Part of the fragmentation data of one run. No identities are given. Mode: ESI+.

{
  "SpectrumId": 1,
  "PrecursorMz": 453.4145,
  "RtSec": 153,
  "productMz": [89.060,90.066,133.085,134.087,151.098,177.112,178.117,195.123,239.150,240.153,418.362,435.393,436.372,436.403],
  "height": [19.7,3.5,22.1,8.0,4.6,5.9,4.7,3.1,100.0,82.1,6.0,3.8,85.2,6.7]
}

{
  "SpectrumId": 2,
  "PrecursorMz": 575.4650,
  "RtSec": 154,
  "productMz": [149.025,205.089,279.159,279.231,280.165,389.345,403.366,441.371,461.367,521.435,539.456,557.457,557.492,575.470],
  "height": [3.5,3.1,5.0,2.4,7.1,6.7,2.9,3.0,14.7,4.1,6.1,35.9,2.5,100.0]
}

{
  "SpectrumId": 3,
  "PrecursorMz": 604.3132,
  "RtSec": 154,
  "productMz": [321.210,322.213,441.328,487.276,531.271,546.335,546.356,569.456,587.421,604.315],
  "height": [13.6,9.9,3.0,4.2,4.4,9.0,5.0,2.3,7.0,100.0]
}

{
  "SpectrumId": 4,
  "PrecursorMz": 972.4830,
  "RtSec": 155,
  "productMz": [525.178,581.241,637.305,638.310,654.332,972.483],
  "height": [2.7,16.8,100.0,5.6,34.3,24.7]
}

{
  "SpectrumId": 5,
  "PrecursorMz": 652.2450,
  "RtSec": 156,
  "productMz": [184.069,185.077,579.219,581.252,592.479,635.284,635.309,637.292,637.320,644.308],
  "height": [15.5,2.4,19.0,4.2,6.4,100.0,80.7,8.9,3.3,2.2]
}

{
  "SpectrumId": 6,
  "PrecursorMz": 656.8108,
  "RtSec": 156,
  "productMz": [337.023,525.182,526.186,527.187,581.244,582.250,583.254,637.306,638.319,639.314,640.316,648.294,654.337,656.810],
  "height": [2.5,6.4,3.5,7.9,27.5,7.6,33.4,84.6,5.2,100.0,5.3,2.6,11.5,28.7]
}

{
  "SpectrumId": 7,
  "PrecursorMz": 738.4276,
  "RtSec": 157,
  "productMz": [101.106,102.091,102.128,525.180,581.248,637.306,736.046,738.419],
  "height": [0.7,2.0,14.8,1.4,7.6,29.8,0.9,100.0]
}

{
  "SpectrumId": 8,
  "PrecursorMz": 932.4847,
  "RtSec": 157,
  "productMz": [581.246,637.305,654.331,932.483],
  "height": [9.1,100.0,48.3,12.6]
}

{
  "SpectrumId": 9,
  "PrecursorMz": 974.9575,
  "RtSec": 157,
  "productMz": [525.181,581.241,637.307,638.307,639.312,640.313,654.334,655.342,659.290,660.293,966.452,974.964],
  "height": [2.2,15.4,100.0,12.4,6.8,4.2,21.2,2.3,77.0,2.3,4.7,73.6]
}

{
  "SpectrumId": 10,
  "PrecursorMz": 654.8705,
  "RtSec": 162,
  "productMz": [337.025,393.087,469.118,525.181,526.184,581.244,582.248,637.307,638.312],
  "height": [4.6,4.2,2.8,14.6,3.2,50.1,14.8,100.0,48.9]
}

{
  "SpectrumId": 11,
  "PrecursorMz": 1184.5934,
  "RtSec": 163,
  "productMz": [119.085,397.203,411.182,531.274,548.300,637.306,654.332,1184.604],
  "height": [2.5,5.2,2.5,100.0,8.4,17.4,6.8,56.7]
}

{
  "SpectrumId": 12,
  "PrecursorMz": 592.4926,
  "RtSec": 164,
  "productMz": [265.214,279.235,291.234,389.341,403.357,433.333,461.357,475.382,521.440,539.450,557.458,575.468,592.489],
  "height": [2.2,7.6,5.1,7.0,25.2,2.5,3.8,6.7,6.8,13.8,100.0,87.0,54.9]
}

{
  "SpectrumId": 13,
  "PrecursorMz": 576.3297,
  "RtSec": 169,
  "productMz": [119.086,133.065,235.146,243.105,263.131,307.118,397.192,411.173,462.362,464.991,531.277,558.454,576.332],
  "height": [20.0,5.0,2.6,4.6,12.0,4.6,5.0,6.9,2.7,2.1,100.0,6.1,84.0]
}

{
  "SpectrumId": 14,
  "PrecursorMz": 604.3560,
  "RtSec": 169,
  "productMz": [74.098,119.089,263.169,323.280,325.271,326.283,386.171,397.201,441.323,531.279],
  "height": [22.0,9.3,4.6,5.1,71.0,100.0,16.7,22.6,6.0,39.3]
}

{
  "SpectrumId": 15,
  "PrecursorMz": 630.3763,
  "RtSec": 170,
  "productMz": [100.112,119.084,151.079,263.127,397.198,411.192,531.278,595.505,612.366,613.474,613.509,618.498,628.349,630.381],
  "height": [9.1,10.3,1.6,3.6,3.5,5.6,38.5,3.3,3.3,2.5,2.5,2.5,1.7,100.0]
}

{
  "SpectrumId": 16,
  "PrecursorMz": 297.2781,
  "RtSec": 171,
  "productMz": [121.030,127.085,139.115,149.021,150.026,163.149,205.085,206.091,251.243,279.171,280.166,297.279],
  "height": [7.2,2.6,2.8,100.0,99.8,2.2,9.9,37.4,2.8,3.9,35.3,70.8]
}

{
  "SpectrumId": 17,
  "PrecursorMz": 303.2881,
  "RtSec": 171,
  "productMz": [59.057,59.066,88.110,89.057,243.009,285.163],
  "height": [15.2,22.8,83.4,37.3,30.8,100.0]
}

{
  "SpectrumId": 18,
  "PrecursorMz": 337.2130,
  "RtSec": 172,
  "productMz": [59.062,216.950,305.251,319.302,337.216],
  "height": [100.0,3.2,9.4,4.6,66.7]
}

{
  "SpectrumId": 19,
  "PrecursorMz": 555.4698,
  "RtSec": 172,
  "productMz": [59.063,208.033,223.068,224.064,268.002,281.051,282.050,355.078,356.065,356.087,371.096,372.105,538.136,555.470],
  "height": [12.1,5.2,7.8,8.7,8.6,4.6,8.9,29.3,31.1,7.8,18.4,71.4,8.9,100.0]
}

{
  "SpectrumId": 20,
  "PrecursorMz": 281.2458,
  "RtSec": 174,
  "productMz": [57.069,121.028,123.033,149.022,150.027,151.027,179.141,205.088,206.089,207.093,245.224,263.245,265.021,281.244],
  "height": [2.4,5.7,4.9,57.7,89.0,100.0,2.1,3.1,7.8,19.5,4.6,3.9,4.8,18.8]
}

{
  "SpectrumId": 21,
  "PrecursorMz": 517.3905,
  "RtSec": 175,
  "productMz": [59.063,103.088,237.149,245.150,247.164,265.210,282.064,293.210,295.224,454.397,457.269,499.442,500.403,517.385],
  "height": [1.9,0.9,0.9,2.4,2.9,1.5,1.0,7.8,1.6,1.3,1.3,1.4,2.0,100.0]
}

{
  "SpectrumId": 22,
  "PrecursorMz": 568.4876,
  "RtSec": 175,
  "productMz": [233.091,327.206,357.061,379.374,417.374,473.442,497.433,508.291,515.460,533.454,533.485,551.361,551.470,568.483],
  "height": [3.9,7.8,7.8,4.0,5.3,4.5,20.4,10.5,23.9,86.1,4.6,4.9,66.9,100.0]
}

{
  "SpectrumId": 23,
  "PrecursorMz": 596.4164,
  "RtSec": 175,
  "productMz": [59.063,137.059,403.359,427.353,468.362,507.362,525.476,543.365,543.474,560.482,561.487,579.385,579.495,596.417],
  "height": [3.9,11.9,58.3,2.2,6.0,1.7,3.9,17.1,8.1,2.5,18.5,2.4,10.4,100.0]
}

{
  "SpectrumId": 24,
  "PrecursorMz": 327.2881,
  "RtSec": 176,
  "productMz": [88.109,98.986,109.106,152.063,153.070,174.991,251.001,251.035,268.151,286.181,295.252,295.273,309.299,310.218],
  "height": [29.1,92.6,21.6,51.0,38.4,37.6,86.0,24.6,33.9,26.2,53.3,17.8,100.0,63.7]
}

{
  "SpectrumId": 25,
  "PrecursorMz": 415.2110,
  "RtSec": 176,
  "productMz": [59.061,88.113,91.056,119.080,119.088,135.118,295.193,379.213,397.349],
  "height": [43.7,23.7,18.1,13.8,100.0,22.0,10.9,36.9,63.0]
}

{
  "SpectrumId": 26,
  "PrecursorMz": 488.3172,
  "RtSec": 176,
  "productMz": [59.063,88.115,102.126,103.089,149.128,265.211,379.313,421.361,427.251,445.263,445.293,453.339,488.310],
  "height": [4.2,1.0,3.3,5.6,4.0,3.6,4.3,6.8,2.3,29.7,13.4,10.5,100.0]
}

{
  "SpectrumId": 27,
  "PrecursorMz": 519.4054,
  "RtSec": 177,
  "productMz": [135.119,147.065,159.061,221.084,239.159,281.053,303.226,341.019,382.292,415.032,484.362,502.337,519.405],
  "height": [1.4,1.3,0.5,3.1,13.8,17.4,3.6,0.8,6.9,11.4,0.9,0.9,100.0]
}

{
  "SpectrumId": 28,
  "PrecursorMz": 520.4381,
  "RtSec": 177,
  "productMz": [184.070,205.156,223.172,239.158,279.231,304.232,309.285,467.386,485.390,502.339,503.315,503.367,503.404,520.432],
  "height": [8.9,3.8,10.1,10.0,12.7,4.6,8.7,24.9,11.3,5.9,15.5,7.4,100.0,74.6]
}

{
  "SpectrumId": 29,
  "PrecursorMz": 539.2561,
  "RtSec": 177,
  "productMz": [117.075,159.079,175.015,231.073,261.116,283.052,357.071,371.088,373.104,483.201,504.435,522.406,522.427,539.257],
  "height": [2.3,20.8,6.5,6.3,3.6,5.5,3.5,5.4,3.6,15.6,2.8,2.1,2.1,100.0]
}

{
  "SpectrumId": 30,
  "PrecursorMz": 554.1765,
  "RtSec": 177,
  "productMz": [207.031,223.063,266.998,281.051,297.081,341.014,355.070,371.101,445.111,519.134,537.148,554.170],
  "height": [8.4,23.2,14.8,17.4,6.0,3.0,63.0,100.0,2.5,5.2,10.9,33.7]
}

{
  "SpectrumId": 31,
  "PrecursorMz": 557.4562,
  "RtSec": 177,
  "productMz": [223.064,224.062,225.062,270.004,356.066,357.063,358.069,371.100,372.101,373.100,374.100,540.153,540.259,557.450],
  "height": [19.3,16.8,15.2,18.0,34.4,40.5,64.7,24.1,41.7,59.0,100.0,26.2,75.8,83.5]
}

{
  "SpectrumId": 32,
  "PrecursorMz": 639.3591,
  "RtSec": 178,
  "productMz": [59.061,59.067,101.109,359.205,359.224,361.227,395.110,528.012,582.255,583.247,604.509],
  "height": [13.6,4.5,17.8,33.6,33.6,84.3,23.5,40.8,28.5,100.0,58.2]
}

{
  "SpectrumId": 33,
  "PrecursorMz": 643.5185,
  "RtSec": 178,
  "productMz": [583.370,643.515],
  "height": [24.4,100.0]
}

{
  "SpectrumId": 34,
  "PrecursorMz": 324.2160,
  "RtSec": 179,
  "productMz": [149.022,205.085,223.119,279.096,279.161,324.214],
  "height": [68.0,39.2,1.8,5.9,47.9,100.0]
}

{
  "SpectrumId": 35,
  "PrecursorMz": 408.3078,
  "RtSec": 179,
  "productMz": [81.019,149.021,164.100,178.123,206.150,220.166,221.174,248.159,250.177,266.170,278.210,362.301,406.294,408.309],
  "height": [7.5,5.9,4.1,7.5,6.1,4.1,49.2,6.0,65.2,28.1,4.3,17.0,17.0,100.0]
}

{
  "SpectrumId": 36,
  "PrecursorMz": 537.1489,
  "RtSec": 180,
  "productMz": [59.063,73.049,207.034,223.061,266.998,281.052,297.081,341.023,355.073,371.100,403.217,416.039,519.129],
  "height": [2.4,2.4,14.1,14.7,28.0,19.2,2.0,13.1,100.0,98.0,6.3,7.2,7.2]
}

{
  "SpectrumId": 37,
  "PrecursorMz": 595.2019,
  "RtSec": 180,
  "productMz": [59.062,317.112,542.466,559.473,560.476,560.498,577.478,577.508,578.488,595.197],
  "height": [17.4,4.0,1.6,4.8,1.6,1.2,3.1,0.8,1.6,100.0]
}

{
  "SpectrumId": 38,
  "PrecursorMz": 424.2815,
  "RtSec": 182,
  "productMz": [237.150,239.150,252.142,265.143,266.147,282.152,389.293,392.326,407.327,407.344,407.373,422.251,422.272,424.282],
  "height": [32.8,3.0,2.6,4.2,13.5,4.1,2.6,4.5,3.3,2.6,3.6,2.7,11.5,100.0]
}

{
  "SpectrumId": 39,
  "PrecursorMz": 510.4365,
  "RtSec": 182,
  "productMz": [89.061,104.105,133.088,177.107,184.072,251.190,283.173,299.286,299.298,343.332,409.271,449.360,493.410,510.437],
  "height": [2.9,2.0,7.4,2.8,3.2,1.7,5.9,1.7,2.4,1.8,1.7,1.8,80.3,100.0]
}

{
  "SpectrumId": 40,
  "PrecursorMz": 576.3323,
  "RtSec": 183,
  "productMz": [119.085,133.063,263.123,279.146,280.153,280.171,298.314,397.200,411.189,531.277,541.368,558.457,558.481,576.332],
  "height": [36.9,6.6,9.0,3.0,3.0,5.0,4.1,4.8,8.5,100.0,5.6,5.7,7.1,83.0]
}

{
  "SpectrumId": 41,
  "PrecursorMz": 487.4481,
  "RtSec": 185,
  "productMz": [59.066,101.103,102.126,159.114,438.364,452.375,469.355,469.430],
  "height": [8.8,3.8,100.0,14.4,16.0,16.2,16.5,8.3]
}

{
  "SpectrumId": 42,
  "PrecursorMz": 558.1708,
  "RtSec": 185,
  "productMz": [224.060,225.062,268.999,271.002,283.054,285.067,357.062,357.084,358.059,373.100,374.101,375.095,523.104,558.177],
  "height": [30.6,32.5,16.7,12.6,17.2,12.9,24.1,19.3,14.5,100.0,61.7,68.2,17.5,66.3]
}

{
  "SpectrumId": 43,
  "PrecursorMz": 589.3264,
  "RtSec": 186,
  "productMz": [59.063,119.086,529.332,589.329],
  "height": [14.8,0.6,0.8,100.0]
}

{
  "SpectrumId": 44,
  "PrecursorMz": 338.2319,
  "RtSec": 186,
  "productMz": [59.062,60.065,60.082,149.022,171.137,205.078,237.135,255.152,256.264,280.100,321.211,321.273,338.228],
  "height": [100.0,19.2,25.8,12.7,3.4,5.0,4.0,2.8,5.6,5.8,6.2,4.7,32.4]
}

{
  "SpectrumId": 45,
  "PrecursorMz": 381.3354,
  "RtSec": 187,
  "productMz": [59.066,81.069,102.129,103.130,149.020,150.020,252.060,260.960,298.171,321.293,349.312,363.311,363.331,381.332],
  "height": [9.1,13.7,100.0,48.1,14.4,14.4,9.4,32.5,7.6,7.9,41.3,23.4,36.0,70.9]
}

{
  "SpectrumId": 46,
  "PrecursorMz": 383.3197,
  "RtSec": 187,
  "productMz": [59.061,81.071,88.114,196.143,225.154,300.195,301.138,309.216,323.230,323.295,351.297,365.302,365.326,365.343],
  "height": [4.7,3.4,4.5,2.0,2.2,5.0,100.0,2.1,10.8,10.0,7.5,5.8,6.0,6.9]
}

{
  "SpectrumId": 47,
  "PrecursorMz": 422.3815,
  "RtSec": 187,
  "productMz": [89.056,133.081,151.104,195.122,387.328,405.270,405.356,422.383],
  "height": [4.9,2.5,3.3,16.5,4.5,3.5,100.0,49.6]
}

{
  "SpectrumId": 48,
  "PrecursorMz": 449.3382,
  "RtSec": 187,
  "productMz": [59.062,104.990,367.282,389.263,413.335,417.342,432.375,449.343],
  "height": [19.8,1.0,31.0,9.9,1.3,0.6,1.0,100.0]
}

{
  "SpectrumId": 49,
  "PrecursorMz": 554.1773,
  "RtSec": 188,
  "productMz": [207.032,223.061,267.001,281.051,297.080,341.022,355.070,371.101,445.130,503.107,519.133,537.151,554.174],
  "height": [7.2,22.7,14.1,17.0,5.7,3.3,59.1,100.0,3.6,2.4,6.2,11.0,31.3]
}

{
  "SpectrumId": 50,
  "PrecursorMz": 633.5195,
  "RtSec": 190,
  "productMz": [59.063,335.193,353.186,353.204,498.151,571.168,571.195,575.366,597.433,615.400,616.147,616.176,616.216,633.514],
  "height": [5.7,1.1,0.9,2.1,1.4,1.1,0.6,0.7,1.5,0.8,0.8,5.1,1.5,100.0]
}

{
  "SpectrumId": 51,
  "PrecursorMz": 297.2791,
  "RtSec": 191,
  "productMz": [122.034,149.023,150.025,205.085,206.088,261.229,261.254,279.228,279.266,280.161,280.193,297.277],
  "height": [3.9,100.0,95.1,9.1,32.1,2.1,2.8,11.5,2.2,50.0,2.2,31.2]
}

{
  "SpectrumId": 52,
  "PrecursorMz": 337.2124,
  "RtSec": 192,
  "productMz": [59.062,254.149,279.094,337.211],
  "height": [100.0,3.0,7.9,73.9]
}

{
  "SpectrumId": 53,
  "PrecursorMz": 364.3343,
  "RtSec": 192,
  "productMz": [57.074,149.025,150.027,253.249,254.256,255.259,272.265,273.262,323.225,327.283,328.250,329.295,346.305,347.304],
  "height": [3.1,3.6,2.6,7.8,2.9,12.8,5.4,2.4,59.6,4.4,3.0,100.0,3.7,63.8]
}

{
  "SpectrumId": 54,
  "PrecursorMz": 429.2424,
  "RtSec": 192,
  "productMz": [59.062,135.075,309.254,328.218,340.343,362.320,369.259,376.379,379.297,380.338,394.344,394.379,411.340],
  "height": [32.5,16.4,12.4,38.3,52.0,40.2,27.1,41.0,54.9,61.8,28.0,42.0,100.0]
}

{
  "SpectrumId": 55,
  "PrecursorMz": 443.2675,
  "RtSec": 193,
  "productMz": [309.211,323.225,324.223,341.233,383.246,426.355,443.270],
  "height": [68.3,100.0,3.2,4.4,36.7,3.4,92.1]
}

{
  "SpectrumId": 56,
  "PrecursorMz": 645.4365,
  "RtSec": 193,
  "productMz": [178.094,301.071,301.140,367.282,460.284,585.402,610.455,613.456,627.467],
  "height": [2.2,2.6,100.0,15.1,5.0,2.4,3.3,5.8,3.7]
}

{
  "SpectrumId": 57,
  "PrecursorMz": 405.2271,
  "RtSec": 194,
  "productMz": [81.070,228.187,230.198,323.227,341.232,345.208,347.187,364.247,405.231],
  "height": [2.3,3.1,3.1,100.0,3.8,5.7,2.8,18.4,63.1]
}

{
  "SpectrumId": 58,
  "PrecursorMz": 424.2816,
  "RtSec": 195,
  "productMz": [237.149,266.152,322.210,323.225,364.252,383.250,407.340,424.281],
  "height": [15.9,4.8,2.2,100.0,5.2,14.8,2.1,31.9]
}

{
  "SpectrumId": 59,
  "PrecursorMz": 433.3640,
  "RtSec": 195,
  "productMz": [59.066,107.084,119.086,120.094,155.115,234.208,351.318,367.284,373.283,415.338,415.370,416.214,416.271,433.365],
  "height": [1.0,1.4,4.3,1.1,2.1,2.0,1.9,1.6,9.7,3.0,1.3,11.4,1.3,100.0]
}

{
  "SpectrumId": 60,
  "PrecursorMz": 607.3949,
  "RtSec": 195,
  "productMz": [59.067,165.090,301.142,323.227,329.244,341.237,431.401,435.249,491.416,572.457,589.485,607.398],
  "height": [2.3,6.1,54.2,52.8,33.8,1.5,2.5,1.7,1.8,2.8,1.9,100.0]
}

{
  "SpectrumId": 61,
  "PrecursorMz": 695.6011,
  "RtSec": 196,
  "productMz": [59.062,329.239,350.312,351.308,355.216,383.315,580.540,594.514,635.378,635.426,635.459,635.490,637.353,695.604],
  "height": [17.5,2.7,4.3,100.0,4.0,2.4,52.8,4.5,6.9,8.1,14.3,2.3,11.6,37.4]
}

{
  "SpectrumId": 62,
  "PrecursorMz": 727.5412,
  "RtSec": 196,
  "productMz": [309.210,323.227,383.247,443.201,443.272,607.494,667.518,727.533],
  "height": [8.9,8.2,6.3,2.2,16.4,17.2,100.0,10.4]
}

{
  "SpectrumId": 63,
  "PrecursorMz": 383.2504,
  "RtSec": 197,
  "productMz": [301.141,323.225,324.229,365.335,383.249],
  "height": [32.7,100.0,8.7,4.3,28.2]
}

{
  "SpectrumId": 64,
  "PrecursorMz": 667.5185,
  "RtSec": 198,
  "productMz": [241.181,259.191,301.150,323.225,371.311,372.315,372.335,383.252,389.359,563.265,607.380,607.469,607.502,667.516],
  "height": [9.4,6.5,9.3,35.6,13.8,10.6,6.5,7.9,6.6,16.7,12.4,7.4,32.3,100.0]
}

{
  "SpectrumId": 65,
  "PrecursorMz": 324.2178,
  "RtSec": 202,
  "productMz": [86.102,87.044,97.064,149.023,151.147,181.121,205.081,205.093,223.102,279.088,279.159,282.195,307.266,324.221],
  "height": [1.4,1.4,1.4,44.6,1.4,3.3,14.2,6.5,3.3,1.8,41.9,2.7,7.1,100.0]
}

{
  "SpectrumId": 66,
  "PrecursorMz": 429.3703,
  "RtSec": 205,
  "productMz": [59.062,95.084,110.104,165.091,205.123,380.343,394.325,394.384,412.349,429.367],
  "height": [29.2,1.5,1.6,24.1,1.5,7.9,2.0,7.1,7.2,100.0]
}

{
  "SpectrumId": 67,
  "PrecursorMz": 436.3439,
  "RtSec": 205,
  "productMz": [57.072,71.087,113.131,149.021,167.034,195.120,261.152,279.155,377.116,377.141,391.257,391.284,419.377,436.344],
  "height": [2.2,3.5,2.6,33.6,9.4,2.9,9.3,7.6,2.4,4.8,2.4,58.7,14.0,100.0]
}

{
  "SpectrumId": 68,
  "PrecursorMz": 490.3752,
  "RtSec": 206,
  "productMz": [83.047,88.114,100.111,111.043,143.072,217.103,313.275,455.337,473.249,473.344],
  "height": [2.2,2.2,11.4,2.6,3.4,4.0,50.2,100.0,2.7,9.6]
}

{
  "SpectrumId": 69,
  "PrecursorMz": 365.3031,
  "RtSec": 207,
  "productMz": [149.024,161.128,189.165,193.123,273.257,315.277,320.292,333.276],
  "height": [36.0,15.8,17.1,4.3,10.3,16.5,38.9,100.0]
}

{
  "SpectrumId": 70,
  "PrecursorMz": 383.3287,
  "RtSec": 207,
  "productMz": [57.075,59.066,79.055,81.071,149.135,301.140,323.226,323.301,334.288,337.349,365.327,365.336,366.312,383.330],
  "height": [1.4,1.2,2.3,2.3,1.2,40.8,12.3,2.9,10.4,1.7,3.3,3.0,8.3,100.0]
}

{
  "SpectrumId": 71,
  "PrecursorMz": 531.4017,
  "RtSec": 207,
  "productMz": [59.062,119.084,133.061,133.073,140.100,235.152,243.092,253.143,263.124,397.219,411.178,419.037,513.414,531.404],
  "height": [13.6,100.0,9.6,9.6,9.9,25.6,21.1,10.0,26.6,37.4,27.5,8.5,9.5,42.6]
}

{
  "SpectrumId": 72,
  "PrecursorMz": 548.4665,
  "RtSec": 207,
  "productMz": [119.085,181.127,204.977,251.202,263.129,279.230,411.169,495.432,513.435,530.441,531.276,531.437,531.473,548.468],
  "height": [17.8,8.2,8.2,24.4,15.5,28.8,7.7,8.5,10.4,5.3,100.0,59.9,10.5,56.5]
}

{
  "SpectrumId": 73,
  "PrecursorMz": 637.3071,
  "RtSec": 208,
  "productMz": [59.064,337.017,393.086,463.998,525.176,525.212,526.008,542.048,581.246,581.299,628.941,628.959,635.373,637.310],
  "height": [0.8,1.5,1.8,1.0,3.5,0.6,0.8,1.4,10.3,0.5,2.1,2.5,0.6,100.0]
}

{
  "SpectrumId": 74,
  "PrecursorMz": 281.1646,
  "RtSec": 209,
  "productMz": [93.036,121.031,122.030,123.035,127.087,149.022,150.026,151.028,205.087,206.091,207.093,239.147,281.168],
  "height": [2.2,4.0,2.4,2.4,3.0,46.3,74.8,100.0,8.1,9.0,17.8,4.6,26.9]
}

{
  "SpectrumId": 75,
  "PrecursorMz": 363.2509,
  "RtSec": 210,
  "productMz": [149.021,149.031,251.046,251.132,254.252,258.027,280.214,302.019,303.016,328.301,346.009,346.030,346.305,363.256],
  "height": [33.7,13.0,20.8,6.3,10.5,4.8,16.5,19.4,5.2,5.4,28.8,7.9,21.4,100.0]
}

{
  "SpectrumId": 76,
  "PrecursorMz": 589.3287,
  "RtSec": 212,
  "productMz": [59.062,282.255,587.447,589.330],
  "height": [10.1,0.9,0.9,100.0]
}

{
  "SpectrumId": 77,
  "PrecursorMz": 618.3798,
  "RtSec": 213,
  "productMz": [88.113,331.148,339.344,340.343,413.272,441.321,441.337,455.342,469.345,531.268,559.153,583.093,609.914,618.381],
  "height": [10.4,2.6,3.0,2.7,2.4,8.7,3.3,2.0,3.0,5.9,2.8,2.1,2.3,100.0]
}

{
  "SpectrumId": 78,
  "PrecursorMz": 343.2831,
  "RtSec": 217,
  "productMz": [59.062,101.018,119.034,163.075,256.160,298.302,298.312,298.323,301.141,302.142,326.328,343.284],
  "height": [2.4,7.9,4.6,8.7,6.7,12.7,10.9,9.1,18.2,100.0,3.8,23.4]
}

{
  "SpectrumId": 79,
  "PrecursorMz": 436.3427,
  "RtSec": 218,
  "productMz": [57.073,113.134,149.024,167.034,195.128,261.047,261.148,279.157,377.141,391.286,418.367,419.299,419.373,436.342],
  "height": [2.5,4.3,31.2,7.5,2.1,2.7,6.8,6.7,3.2,41.9,2.2,2.8,16.3,100.0]
}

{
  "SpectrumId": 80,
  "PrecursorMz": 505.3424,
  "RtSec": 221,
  "productMz": [59.062,115.088,362.234,423.342,445.331,445.363,469.404,470.351,487.386,487.412,487.436,488.360,496.875,505.344],
  "height": [12.5,2.4,1.8,1.9,2.3,5.9,2.0,14.2,2.0,2.7,2.8,1.7,7.8,100.0]
}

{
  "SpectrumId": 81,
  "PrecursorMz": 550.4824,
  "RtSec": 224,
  "productMz": [277.221,281.045,309.091,405.370,425.162,490.262,497.445,515.196,515.438,532.390,533.156,533.276,533.455,550.478],
  "height": [5.0,7.6,8.4,6.1,6.2,31.2,6.0,21.1,26.5,7.0,10.0,6.8,100.0,78.7]
}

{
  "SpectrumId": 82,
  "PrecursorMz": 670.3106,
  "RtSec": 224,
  "productMz": [541.160,597.216,653.281,670.310],
  "height": [7.7,19.3,100.0,23.5]
}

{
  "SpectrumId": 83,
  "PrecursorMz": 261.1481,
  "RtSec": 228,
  "productMz": [98.975,99.980,139.997,141.003,158.931,158.991,159.028,160.001,160.033,226.180,261.151],
  "height": [100.0,20.1,7.9,27.8,4.2,12.7,35.2,38.1,21.2,5.0,63.2]
}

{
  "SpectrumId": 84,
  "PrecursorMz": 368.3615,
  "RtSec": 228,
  "productMz": [59.064,88.112,89.118,278.005,323.313,323.995,327.185,333.294,333.312,350.310,351.249,351.324,351.350,368.364],
  "height": [22.5,50.8,19.7,7.2,4.7,6.2,6.2,4.7,5.3,6.5,14.6,13.5,4.9,100.0]
}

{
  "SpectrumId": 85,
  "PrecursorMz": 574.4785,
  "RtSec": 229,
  "productMz": [149.023,161.130,205.085,277.217,279.160,279.230,296.185,305.261,331.264,445.336,521.436,539.447,557.456,574.475],
  "height": [36.2,2.9,26.6,20.5,80.8,11.0,7.5,2.1,2.0,2.1,5.2,9.2,71.5,100.0]
}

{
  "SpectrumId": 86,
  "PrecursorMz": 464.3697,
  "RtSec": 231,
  "productMz": [74.099,165.086,171.137,391.285,423.301,429.087,429.372,446.355,447.104,447.282,447.312,447.350,447.368,464.374],
  "height": [47.0,2.2,3.1,3.4,2.3,3.5,10.6,8.0,3.0,6.2,3.6,2.2,4.8,100.0]
}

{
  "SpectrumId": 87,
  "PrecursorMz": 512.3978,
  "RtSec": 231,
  "productMz": [177.090,323.331,335.334,379.361,389.350,421.370,431.348,445.364,449.360,459.406,467.373,477.359,477.398,495.375],
  "height": [16.7,11.7,12.9,48.8,11.3,100.0,18.3,11.7,31.9,11.6,53.6,38.7,11.6,69.0]
}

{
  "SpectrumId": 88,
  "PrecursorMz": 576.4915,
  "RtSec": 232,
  "productMz": [137.135,173.135,223.169,261.226,279.232,280.160,280.233,305.241,411.330,433.333,461.363,523.454,541.467,559.474],
  "height": [2.7,3.5,3.6,3.1,48.3,2.4,2.8,2.5,3.8,4.5,4.0,15.4,18.0,100.0]
}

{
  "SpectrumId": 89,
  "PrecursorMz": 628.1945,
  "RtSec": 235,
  "productMz": [207.032,223.063,241.074,266.999,281.051,297.082,341.018,355.070,371.102,429.089,445.121,593.157,611.169,628.196],
  "height": [6.5,26.0,3.8,18.7,19.1,9.3,17.7,87.0,100.0,17.1,31.6,10.2,7.0,63.4]
}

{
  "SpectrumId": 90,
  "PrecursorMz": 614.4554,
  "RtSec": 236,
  "productMz": [177.091,281.247,299.252,302.148,317.271,336.127,356.068,415.228,489.058,561.494,579.113,597.445,597.507,597.533],
  "height": [100.0,51.1,16.5,16.9,32.5,18.8,19.7,15.2,18.9,26.0,32.2,17.4,51.4,14.9]
}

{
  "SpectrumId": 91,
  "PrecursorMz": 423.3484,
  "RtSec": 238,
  "productMz": [59.065,91.053,95.091,147.119,149.021,165.084,299.195,301.027,377.359,391.365,405.373,407.229],
  "height": [15.3,11.4,15.5,9.6,14.5,35.7,20.6,20.7,30.9,15.7,100.0,32.1]
}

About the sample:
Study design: Huh-7 (HuH-7 Lok) hepatoma cells with stable overexpression or shRNA knockdown of NAFLD-associated genes (GCKR, PPP1R3B, TM6SF2) were lipid-starved and loaded with oleic acid. Untargeted lipidomics compares each modified line with its vector or non-targeting control.
Method: positive mode QTOF lipidomics
Run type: pooled QC
Title: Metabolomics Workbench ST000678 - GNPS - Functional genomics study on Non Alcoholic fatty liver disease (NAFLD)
